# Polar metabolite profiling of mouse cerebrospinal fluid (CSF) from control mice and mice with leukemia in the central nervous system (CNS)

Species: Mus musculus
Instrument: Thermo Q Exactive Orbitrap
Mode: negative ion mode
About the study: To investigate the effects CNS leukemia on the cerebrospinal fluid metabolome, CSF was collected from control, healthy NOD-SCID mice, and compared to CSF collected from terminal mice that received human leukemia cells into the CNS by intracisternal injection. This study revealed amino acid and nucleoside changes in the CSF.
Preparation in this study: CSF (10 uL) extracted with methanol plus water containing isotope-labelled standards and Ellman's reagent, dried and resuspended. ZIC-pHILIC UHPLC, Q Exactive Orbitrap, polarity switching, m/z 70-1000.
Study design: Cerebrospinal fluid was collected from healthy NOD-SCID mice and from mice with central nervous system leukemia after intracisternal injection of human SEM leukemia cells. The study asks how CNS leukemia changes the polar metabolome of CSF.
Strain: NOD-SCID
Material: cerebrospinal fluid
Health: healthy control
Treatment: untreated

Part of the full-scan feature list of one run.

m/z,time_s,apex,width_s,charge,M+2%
169.062,222,7.8e5,16,-,-
169.008,222,5.7e5,17,-,-
153.067,224,4.5e6,40,-,-
127.972,224,1.0e6,14,-,-
153.988,224,9.9e5,8,-,-
229.954,224,8.9e5,13,-,-
229.036,224,8.6e5,16,-,-
136.060,224,8.2e5,8,-,-
139.964,224,6.1e5,17,-,-
380.057,224,5.2e5,8,-,-
295.964,224,4.1e5,16,-,-
308.960,224,4.0e5,16,-,-
367.981,224,3.9e5,22,-,-
139.989,225,2.9e6,8,-,-
293.968,225,2.9e6,24,-,-
267.032,225,1.8e6,7,-,-
131.024,225,1.5e6,11,-,-
258.094,225,6.6e5,8,-,-
102.028,227,1.1e6,9,-,-
190.970,227,1.0e6,16,-,-
323.982,227,4.5e5,3,-,-
395.182,228,7.9e5,9,-,-
155.967,228,2.6e6,49,-,-
83.014,228,1.8e6,9,-,-
395.171,228,1.5e6,8,-,-
197.982,228,8.7e5,6,-,-
87.009,230,2.2e6,17,-,-
185.960,230,1.4e6,27,-,-
114.968,230,1.2e6,33,-,-
229.016,230,8.5e5,6,-,-
302.966,230,7.0e5,6,-,-
289.954,232,3.8e6,27,-,-
212.965,232,3.4e6,22,-,-
170.958,232,2.1e6,36,-,-
394.752,232,1.9e6,14,-,-
261.959,232,1.7e6,12,-,-
384.944,232,1.3e6,32,-,-
255.063,232,1.1e6,9,-,-
115.004,232,1.1e6,11,-,-
620.953,232,7.9e5,11,-,-
291.949,232,6.8e5,3,-,-
394.763,233,1.8e6,7,-,-
395.942,233,1.7e6,13,-,-
127.004,233,1.5e6,38,-,-
619.960,233,1.1e6,20,-,-
322.989,233,1.0e6,6,-,-
230.995,233,8.7e5,5,-,-
823.916,235,4.9e6,51,-,-
188.963,235,3.2e6,17,-,-
291.957,235,3.0e6,41,-,-
142.963,235,2.8e6,48,-,-
145.014,235,2.8e6,57,-,-
586.933,235,2.3e6,7,-,-
153.989,235,1.7e6,6,-,-
87.996,235,1.7e6,13,-,-
618.957,236,3.5e6,35,-,-
156.959,238,4.9e6,44,-,-
584.937,238,3.9e6,13,-,-
257.870,238,2.6e6,5,-,-
229.954,238,1.6e6,8,-,-
91.700,238,1.0e6,6,-,-
394.877,238,8.1e5,3,-,-
87.996,239,2.2e6,8,-,-
138.002,239,1.8e6,11,-,-
394.916,239,1.7e6,11,-,-
585.940,239,1.2e6,5,-,-
258.999,239,7.9e5,10,-,-
123.009,241,2.2e6,32,-,-
416.948,241,2.0e6,25,-,-
257.959,241,1.6e6,3,-,-
156.966,241,1.4e6,25,-,-
812.923,243,3.3e6,19,-,-
345.002,243,2.0e6,19,-,-
824.911,244,4.6e6,40,-,-
258.093,244,2.6e6,14,-,-
394.762,244,2.2e6,6,-,-
214.995,244,1.3e6,6,-,-
257.872,247,3.5e6,8,-,-
394.757,247,3.4e6,6,-,-
394.909,247,1.8e6,7,-,-
259.963,247,1.4e6,5,-,-
395.024,247,1.1e6,8,-,-
154.996,249,3.6e6,19,-,-
138.968,249,2.0e6,19,-,-
156.001,249,1.2e6,10,-,-
136.004,251,2.5e6,43,-,-
202.987,251,1.6e6,10,-,-
243.985,251,1.4e6,6,-,-
258.089,252,3.0e6,9,-,-
128.035,252,2.2e6,21,-,-
394.916,252,2.2e6,9,-,-
184.023,252,2.0e6,10,-,-
91.700,252,1.6e6,24,-,-
229.954,252,1.4e6,13,-,-
229.016,254,2.1e6,5,-,-
310.978,254,1.8e6,13,-,-
383.952,254,1.8e6,5,-,-
286.972,254,1.6e6,5,-,-
395.176,255,4.3e6,9,-,-
258.093,255,4.0e6,10,-,-
305.979,255,2.6e6,6,-,-
307.128,255,1.2e6,8,-,-
258.008,255,1.0e6,8,-,-
198.002,257,2.8e6,13,-,-
123.009,257,1.7e6,14,-,-
306.967,258,3.6e6,9,-,-
394.916,258,2.0e6,5,-,-
234.970,258,1.6e6,6,-,-
177.979,260,2.7e6,8,-,-
82.996,260,2.3e6,49,-,-
88.106,260,2.1e6,30,-,-
88.105,260,1.8e6,27,-,-
181.992,262,4.1e6,36,-,-
112.987,262,2.8e6,30,-,-
229.016,262,2.0e6,5,-,-
153.988,263,2.5e6,16,-,-
302.015,263,2.2e6,5,-,-
226.009,263,1.7e6,5,-,-
228.008,263,1.6e6,17,-,-
245.039,263,1.3e6,5,-,-
258.004,266,4.5e6,5,-,-
123.986,266,3.7e6,35,-,-
194.011,266,2.5e6,17,-,-
154.993,266,2.3e6,17,-,-
156.001,266,1.9e6,8,-,-
78.906,266,1.8e6,43,-,-
303.984,266,1.2e6,8,-,-
168.984,268,4.6e6,105,-,-
339.960,268,1.2e6,5,-,-
394.761,270,4.2e6,20,-,-
257.959,270,3.5e6,8,-,-
395.016,270,2.7e6,9,-,-
82.996,270,2.1e6,6,-,-
243.990,270,1.5e6,5,-,-
307.131,270,1.2e6,8,-,-
258.999,271,8.6e5,6,-,-
201.002,271,3.6e6,32,-,-
256.974,271,2.9e6,22,-,-
243.985,271,2.2e6,8,-,-
275.014,271,1.6e6,3,-,-
235.977,271,1.5e6,3,-,-
416.948,272,9.0e5,8,-,-
258.004,273,3.4e6,8,-,-
230.995,273,2.7e6,17,-,-
305.978,273,2.4e6,5,-,-
262.983,273,2.4e6,6,-,-
244.008,273,1.2e6,3,-,-
394.756,274,4.7e6,9,-,-
228.996,274,2.4e6,7,-,-
189.979,274,1.7e6,6,-,-
226.009,275,1.7e6,11,-,-
94.996,276,3.0e6,27,-,-
229.016,276,2.1e6,5,-,-
348.012,276,1.8e6,6,-,-
306.841,277,5.7e5,8,-,-
812.923,277,3.4e6,8,-,-
123.056,277,2.9e6,8,-,-
225.997,277,2.7e6,7,-,-
75.009,277,2.4e6,11,-,-
303.984,277,1.1e6,6,-,-
258.092,279,5.0e6,6,-,-
177.979,279,3.1e6,13,-,-
394.750,279,2.9e6,6,-,-
87.009,279,2.2e6,6,-,-
212.018,279,2.2e6,11,-,-
322.989,279,1.4e6,16,-,-
124.987,281,3.5e6,51,-,-
201.997,281,2.2e6,6,-,-
228.008,281,1.5e6,6,-,-
394.761,282,4.6e6,9,-,-
394.916,282,2.9e6,13,-,-
229.016,282,2.5e6,8,-,-
823.916,282,2.4e6,13,-,-
202.987,282,2.4e6,10,-,-
141.985,282,1.9e6,6,-,-
108.004,282,1.7e6,8,-,-
175.010,284,5.0e6,49,-,-
174.002,284,3.5e6,22,-,-
128.035,284,2.8e6,35,-,-
243.990,284,1.5e6,8,-,-
307.000,285,1.9e6,14,-,-
258.089,285,3.1e6,6,-,-
310.978,285,2.2e6,5,-,-
189.992,285,2.1e6,10,-,-
258.004,287,4.1e6,7,-,-
259.970,287,4.1e6,59,-,-
101.024,287,3.9e6,22,-,-
156.001,287,2.8e6,8,-,-
94.996,287,2.8e6,25,-,-
214.995,287,2.4e6,6,-,-
78.906,287,2.1e6,36,-,-
261.592,288,1.4e6,103,-,-
257.872,289,5.0e6,12,-,-
162.002,289,5.0e6,49,-,-
178.987,289,2.9e6,6,-,-
134.007,289,2.8e6,32,-,-
228.008,289,1.8e6,6,-,-
214.987,290,4.7e6,36,-,-
111.994,290,4.0e6,24,-,-
395.171,290,3.9e6,7,-,-
140.990,290,2.5e6,10,-,-
212.018,290,1.9e6,8,-,-
91.700,290,1.8e6,16,-,-
307.004,291,2.7e6,14,-,-
201.002,292,4.1e6,38,-,-
234.970,292,2.3e6,7,-,-
262.983,292,2.0e6,5,-,-
198.002,293,4.2e6,32,-,-
154.003,293,3.7e6,11,-,-
156.996,293,2.8e6,6,-,-
259.963,293,2.1e6,5,-,-
395.016,294,2.9e6,36,-,-
201.021,295,3.7e6,41,-,-
154.994,295,2.7e6,11,-,-
154.996,296,4.3e6,14,-,-
225.997,296,3.4e6,19,-,-
205.974,296,2.4e6,16,-,-
394.909,296,2.3e6,5,-,-
261.990,296,1.4e6,3,-,-
261.600,298,1.6e6,108,-,-
275.013,298,5.7e5,8,-,-
111.994,298,3.6e6,19,-,-
257.874,298,3.2e6,6,-,-
258.004,298,3.2e6,10,-,-
200.013,298,2.7e6,30,-,-
228.008,298,1.7e6,6,-,-
257.869,300,4.7e6,6,-,-
257.959,300,4.2e6,12,-,-
232.986,300,3.6e6,4,-,-
88.107,300,2.6e6,14,-,-
87.009,300,1.7e6,6,-,-
791.000,301,3.7e6,19,-,-
91.700,301,1.7e6,11,-,-
310.977,301,1.7e6,13,-,-
395.172,303,4.4e6,4,-,-
123.986,303,4.2e6,32,-,-
139.985,303,4.1e6,98,-,-
212.984,304,3.8e6,59,-,-
259.963,304,2.0e6,8,-,-
245.039,304,1.7e6,3,-,-
791.018,306,4.5e6,32,-,-
214.995,306,4.2e6,13,-,-
322.989,306,1.9e6,3,-,-
286.972,306,1.3e6,5,-,-
261.990,308,2.8e6,3,-,-
233.977,308,1.1e6,5,-,-
395.996,309,4.2e6,6,-,-
243.990,309,2.2e6,3,-,-
174.002,311,2.8e6,10,-,-
88.107,311,2.7e6,13,-,-
257.873,312,4.8e6,11,-,-
177.979,312,3.8e6,33,-,-
164.989,312,3.3e6,11,-,-
154.996,312,3.1e6,13,-,-
395.054,312,2.4e6,4,-,-
348.012,312,1.3e6,10,-,-
241.974,312,1.2e6,3,-,-
234.970,314,2.9e6,8,-,-
233.977,314,1.8e6,5,-,-
226.009,314,1.6e6,6,-,-
278.998,314,1.5e6,5,-,-
164.018,316,3.8e6,41,-,-
257.960,316,3.8e6,12,-,-
198.002,317,4.4e6,10,-,-
232.993,317,4.3e6,5,-,-
228.008,317,1.7e6,6,-,-
111.994,319,2.5e6,11,-,-
258.091,320,4.8e6,11,-,-
230.995,320,2.7e6,24,-,-
228.979,322,4.6e6,30,-,-
306.967,322,4.6e6,3,-,-
259.963,322,2.9e6,3,-,-
205.974,322,1.8e6,6,-,-
257.868,323,3.9e6,11,-,-
232.986,323,3.7e6,21,-,-
243.985,323,2.0e6,5,-,-
154.994,323,1.9e6,8,-,-
307.004,325,2.8e6,25,-,-
395.995,325,4.0e6,5,-,-
256.974,325,3.6e6,9,-,-
270.997,325,3.4e6,5,-,-
257.873,325,3.2e6,5,-,-
200.013,325,2.4e6,6,-,-
243.990,325,1.8e6,5,-,-
286.972,325,1.1e6,5,-,-
112.987,327,3.7e6,6,-,-
201.021,327,3.5e6,41,-,-
174.002,327,3.3e6,14,-,-
310.977,327,1.8e6,16,-,-
175.010,328,4.6e6,35,-,-
154.996,328,4.5e6,21,-,-
124.987,328,3.7e6,21,-,-
306.842,328,1.6e6,10,-,-
258.999,328,1.5e6,6,-,-
275.014,328,1.5e6,5,-,-
307.128,329,6.6e5,13,-,-
395.008,330,4.5e6,103,-,-
88.107,330,3.2e6,35,-,-
244.008,330,2.0e6,8,-,-
278.984,331,4.0e6,35,-,-
123.986,331,2.5e6,17,-,-
189.992,331,2.4e6,11,-,-
225.997,331,2.2e6,15,-,-
228.008,331,1.8e6,7,-,-
257.959,333,4.8e6,6,-,-
395.016,333,2.9e6,16,-,-
243.985,333,2.3e6,5,-,-
307.000,334,2.2e6,14,-,-
177.979,335,3.3e6,13,-,-
154.003,335,3.1e6,16,-,-
305.978,335,2.5e6,5,-,-
309.993,335,1.7e6,5,-,-
345.002,336,3.1e6,26,-,-
791.000,336,4.9e6,22,-,-
395.995,336,4.4e6,8,-,-
91.700,336,2.6e6,35,-,-
88.105,338,3.9e6,79,-,-
154.996,338,3.9e6,21,-,-
395.015,338,2.9e6,9,-,-
394.878,338,2.4e6,4,-,-
261.989,338,2.0e6,13,-,-
88.217,338,1.6e6,8,-,-
323.981,338,1.2e6,6,-,-
87.995,339,4.7e6,62,-,-
258.090,339,3.3e6,7,-,-
214.995,339,2.9e6,8,-,-
156.002,339,2.5e6,8,-,-
348.012,340,1.7e6,10,-,-
394.916,341,4.2e6,9,-,-
232.993,341,3.5e6,5,-,-
111.994,341,3.3e6,14,-,-
201.002,341,2.6e6,16,-,-
588.040,342,1.1e6,10,-,-
258.094,342,3.9e6,5,-,-
294.055,342,3.0e6,5,-,-
174.002,342,2.6e6,11,-,-
228.008,342,2.2e6,13,-,-
262.983,342,1.9e6,10,-,-
233.977,342,1.5e6,4,-,-
307.004,344,2.5e6,6,-,-
168.984,344,4.0e6,13,-,-
760.969,344,3.6e6,48,-,-
395.996,344,3.3e6,10,-,-
198.002,344,3.0e6,16,-,-
214.987,344,3.0e6,10,-,-
478.926,344,2.8e6,5,-,-
561.991,344,2.2e6,4,-,-
232.993,346,3.8e6,4,-,-
148.994,346,2.1e6,35,-,-
232.986,346,2.0e6,7,-,-
257.955,346,2.0e6,4,-,-
78.906,346,1.7e6,8,-,-
259.963,346,1.2e6,5,-,-
689.028,346,1.1e6,8,-,-
257.872,347,3.3e6,5,-,-
319.004,347,2.2e6,18,-,-
322.989,347,1.6e6,5,-,-
394.825,348,1.1e6,3,-,-
153.992,349,4.2e6,13,-,-
164.989,349,2.0e6,5,-,-
259.046,349,9.3e5,5,-,-
396.934,350,1.0e6,8,-,-
170.995,350,4.6e6,10,-,-
245.030,350,3.0e6,37,-,-
178.992,350,3.0e6,19,-,-
270.043,350,1.7e6,24,-,-
310.977,350,1.3e6,11,-,-
306.055,350,9.5e5,3,-,-
214.995,352,1.1e6,8,-,-
94.981,354,4.1e6,27,-,-
96.970,354,1.3e6,14,-,-
273.006,354,1.3e6,11,-,-
271.035,354,9.0e5,5,-,-
394.908,355,1.6e6,7,-,-
335.017,355,1.4e6,23,-,-
120.067,355,1.3e6,17,-,-
761.970,355,1.0e6,8,-,-
241.035,357,2.0e6,16,-,-
87.009,357,1.4e6,22,-,-
274.000,357,1.2e6,6,-,-
256.974,357,1.0e6,3,-,-
73.030,357,8.5e5,10,-,-
689.027,357,6.7e5,5,-,-
84.332,357,5.0e5,6,-,-
130.087,358,3.8e6,21,-,-
395.181,358,1.7e6,4,-,-
395.031,358,1.4e6,6,-,-
140.035,358,1.1e6,10,-,-
348.012,358,1.0e6,3,-,-
302.015,358,7.3e5,4,-,-
286.919,358,5.6e5,3,-,-
294.055,358,5.3e5,6,-,-
197.977,360,1.4e6,10,-,-
127.004,360,1.1e6,35,-,-
262.983,360,7.9e5,4,-,-
168.013,360,7.5e5,43,-,-
259.046,360,7.1e5,8,-,-
395.174,361,3.2e6,6,-,-
153.992,361,2.2e6,14,-,-
181.992,361,1.8e6,17,-,-
